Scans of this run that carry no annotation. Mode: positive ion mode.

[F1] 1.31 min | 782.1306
strong (>30%): 144.080 161.107
medium (5-30%): 622.030 145.082
weak (<5%): 162.110 623.036

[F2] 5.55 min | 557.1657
strong (>30%): 177.055
medium (5-30%): 169.049 145.028 178.057 184.074
weak (<5%): 127.038

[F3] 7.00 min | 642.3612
strong (>30%): 339.289 558.322 340.293 188.092
medium (5-30%): 540.308 559.319 152.070 294.072 140.074 206.101 588.333 339.242 541.307 184.074
weak (<5%): 170.082 220.035 122.059

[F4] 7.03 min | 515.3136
strong (>30%): 459.249 104.108
medium (5-30%): 313.274 146.982 460.253 478.330
weak (<5%): 86.098

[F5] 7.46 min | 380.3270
strong (>30%): 380.326
medium (5-30%): 114.066 336.303 294.278 362.315 184.075 96.046 363.313 140.077
weak (<5%): 378.344

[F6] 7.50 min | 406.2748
strong (>30%): 406.276 342.276
medium (5-30%): 184.076 391.249 322.307 343.282 223.063 292.301 340.284 404.366 225.046 344.280
weak (<5%): 315.253 258.183 166.054 293.301 299.061 404.329

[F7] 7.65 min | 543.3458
strong (>30%): 487.280
medium (5-30%): 104.107 341.306 488.285 146.982
weak (<5%): 506.360

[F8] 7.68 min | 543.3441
strong (>30%): 487.279
medium (5-30%): 104.108 488.283 341.306 146.981
weak (<5%): 506.362

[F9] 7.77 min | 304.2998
strong (>30%): 304.300
medium (5-30%): 80.051

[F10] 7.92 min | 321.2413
strong (>30%): 109.074

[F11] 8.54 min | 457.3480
strong (>30%): 457.350
medium (5-30%): 184.072
weak (<5%): 125.001 455.392

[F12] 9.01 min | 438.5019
strong (>30%): 438.505
medium (5-30%): 436.389 404.360 184.072
weak (<5%): 326.306 435.425 418.378 242.285 405.366 368.785

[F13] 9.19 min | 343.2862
strong (>30%): 184.074 264.270
medium (5-30%): 124.999 265.278 86.097 96.082
weak (<5%): 185.075

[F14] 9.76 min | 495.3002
strong (>30%): 495.299
weak (<5%): 184.072 492.419

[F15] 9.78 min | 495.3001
strong (>30%): 495.299
weak (<5%): 184.072 492.447 132.073 363.201

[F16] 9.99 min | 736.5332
strong (>30%): 736.534
medium (5-30%): 184.074 601.519
weak (<5%): 282.279 306.280 599.505 734.561 733.526 482.313 185.074 313.278 426.237 359.261 339.288 597.479 337.256 267.119 330.287

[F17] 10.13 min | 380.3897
strong (>30%): 380.388
medium (5-30%): 156.137 88.112 226.217 184.169 184.073 170.153 378.352 240.235 114.092 85.097 142.125

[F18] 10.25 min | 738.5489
strong (>30%): 738.549
weak (<5%): 601.521 184.073 597.486 433.229 602.527 306.275 598.494 337.268 599.501 484.327 282.280 313.273 308.292 576.496 339.288

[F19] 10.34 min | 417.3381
strong (>30%): 151.076
medium (5-30%): 153.053 177.092 191.108 414.407 415.403 137.060 152.079 205.118 149.096 193.089 178.094 184.073 135.082
weak (<5%): 179.068 415.352

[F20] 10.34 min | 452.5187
strong (>30%): 452.519
medium (5-30%): 187.037 190.156
weak (<5%): 151.075 450.354

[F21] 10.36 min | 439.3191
strong (>30%): 173.023
medium (5-30%): 439.315

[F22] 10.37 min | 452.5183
strong (>30%): 452.521
medium (5-30%): 190.158 187.031 450.406
weak (<5%): 418.375

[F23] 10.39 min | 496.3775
strong (>30%): 494.564
medium (5-30%): 216.139 234.150 188.107 494.416 217.142
weak (<5%): 426.794 235.150

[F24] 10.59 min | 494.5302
strong (>30%): 494.531 187.037
medium (5-30%): 453.333 454.340 492.545 188.039 242.246
weak (<5%): 270.278 492.455

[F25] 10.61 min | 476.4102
strong (>30%): 167.070 431.353 151.074
medium (5-30%): 432.355 207.101 193.085 168.074 221.119 165.054 189.090 165.091 235.135 179.073 203.107 413.340 181.089 175.077 208.104

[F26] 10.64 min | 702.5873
strong (>30%): 522.525 184.073 284.294 540.537 523.529
medium (5-30%): 266.284 256.263 603.534 541.533 302.305 285.299 601.522 504.508 257.268 524.528
weak (<5%): 604.540

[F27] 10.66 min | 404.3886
strong (>30%): 404.390
medium (5-30%): 137.060 140.144 123.120 402.415 402.348 177.095 93.069

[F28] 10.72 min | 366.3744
strong (>30%): 366.372
medium (5-30%): 364.359

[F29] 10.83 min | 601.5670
strong (>30%): 365.352 339.336 601.569
medium (5-30%): 366.356 322.309 340.340 348.325 86.097 323.314 349.328 103.124
weak (<5%): 367.359

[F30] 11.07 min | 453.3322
strong (>30%): 187.036
medium (5-30%): 450.433 451.434 188.039 450.370

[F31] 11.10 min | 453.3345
strong (>30%): 187.036
medium (5-30%): 453.330 188.040

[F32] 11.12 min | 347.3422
strong (>30%): 347.342
medium (5-30%): 137.109 109.078
weak (<5%): 332.316

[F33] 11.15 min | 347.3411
strong (>30%): 347.341
medium (5-30%): 137.107 109.077
weak (<5%): 136.100 332.319

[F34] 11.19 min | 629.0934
strong (>30%): 629.092 341.353 389.354
medium (5-30%): 530.374 627.589 586.434 86.097 474.317 324.326 418.256 342.358 627.518 626.606 587.438 203.177 589.560 531.381 626.578

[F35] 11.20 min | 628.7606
strong (>30%): 628.758
medium (5-30%): 341.353 474.314 389.355 530.377 586.438 86.099 324.328 319.226 342.355 626.514 587.436
weak (<5%): 380.241

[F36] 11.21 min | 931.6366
strong (>30%): 931.633
medium (5-30%): 928.739
weak (<5%): 823.544 765.503 87.044 929.734 99.081 203.127 877.716 157.104 417.259 302.204 621.420 929.677 200.121 591.375 928.668 447.290

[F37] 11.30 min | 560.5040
strong (>30%): 557.477 560.500 306.279 558.481 539.466
medium (5-30%): 280.265 298.276 324.289 540.468 281.268

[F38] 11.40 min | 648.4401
strong (>30%): 648.441
medium (5-30%): 264.270 389.248 447.299 563.373
weak (<5%): 646.541 505.325 117.091 645.506 496.325 341.364

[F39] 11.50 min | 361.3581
strong (>30%): 361.358
medium (5-30%): 123.093
weak (<5%): 346.343 359.244 124.096 347.340

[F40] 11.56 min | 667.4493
strong (>30%): 667.454
medium (5-30%): 447.294 665.525 389.257 664.481 403.367
weak (<5%): 311.298 283.266 505.345 665.463

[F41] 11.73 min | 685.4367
strong (>30%): 685.435
weak (<5%): 683.522

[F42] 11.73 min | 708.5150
strong (>30%): 607.392 551.328 663.454 495.265 664.457 608.395 552.333
medium (5-30%): 496.271 439.199 609.399 665.460 553.336 639.495
weak (<5%): 497.278

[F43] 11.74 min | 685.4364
strong (>30%): 685.436

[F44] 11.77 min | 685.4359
strong (>30%): 685.436

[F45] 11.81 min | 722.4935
strong (>30%): 685.436
medium (5-30%): 686.440 607.393 551.329 495.265 663.458 608.397
weak (<5%): 664.457 552.333

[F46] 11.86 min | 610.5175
strong (>30%): 610.518
weak (<5%): 306.282

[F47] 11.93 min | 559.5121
strong (>30%): 559.518
weak (<5%): 540.485

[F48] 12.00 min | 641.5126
strong (>30%): 641.512
medium (5-30%): 639.575

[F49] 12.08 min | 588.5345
strong (>30%): 588.532
weak (<5%): 586.525 320.295

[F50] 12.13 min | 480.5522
strong (>30%): 480.551 478.498
medium (5-30%): 242.285 268.294 324.331 352.357 366.370
weak (<5%): 338.340 243.288 310.304

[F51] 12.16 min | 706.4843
strong (>30%): 706.482
medium (5-30%): 641.513 642.516 409.264
weak (<5%): 186.124 389.255 117.089 679.462 703.502 554.364 663.450

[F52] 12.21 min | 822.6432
strong (>30%): 822.644
weak (<5%): 264.267 820.045 820.552 819.548 252.266 184.073 808.660

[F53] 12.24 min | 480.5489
strong (>30%): 480.549
medium (5-30%): 478.497
weak (<5%): 242.282

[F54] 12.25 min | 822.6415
strong (>30%): 822.642
weak (<5%): 819.574 820.052

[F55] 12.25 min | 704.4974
strong (>30%): 438.291 184.075 701.441 607.407 467.306 496.328 702.604 505.329 409.768 701.580 525.341 701.533 389.253

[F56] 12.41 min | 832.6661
strong (>30%): 832.664
weak (<5%): 184.072 830.594 829.564 771.493 670.617

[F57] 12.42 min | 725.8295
strong (>30%): 725.829
medium (5-30%): 685.435 686.441
weak (<5%): 551.325 467.810

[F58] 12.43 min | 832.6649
strong (>30%): 832.666
weak (<5%): 829.609 830.571 830.656 647.493 184.076

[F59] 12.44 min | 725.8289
strong (>30%): 725.831 685.437
medium (5-30%): 723.500 686.434
weak (<5%): 496.335 625.519

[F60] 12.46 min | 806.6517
strong (>30%): 806.650
medium (5-30%): 264.271 184.075
weak (<5%): 803.883 803.548 804.567 282.278 265.274 792.679 804.220 612.618 667.536 630.627 745.487 146.983 621.482

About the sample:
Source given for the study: food metagenome
Acquired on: maXis
Method: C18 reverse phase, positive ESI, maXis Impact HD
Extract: ethanol-water
Material: food
Title: GFOP - Food - Plate1-26;28
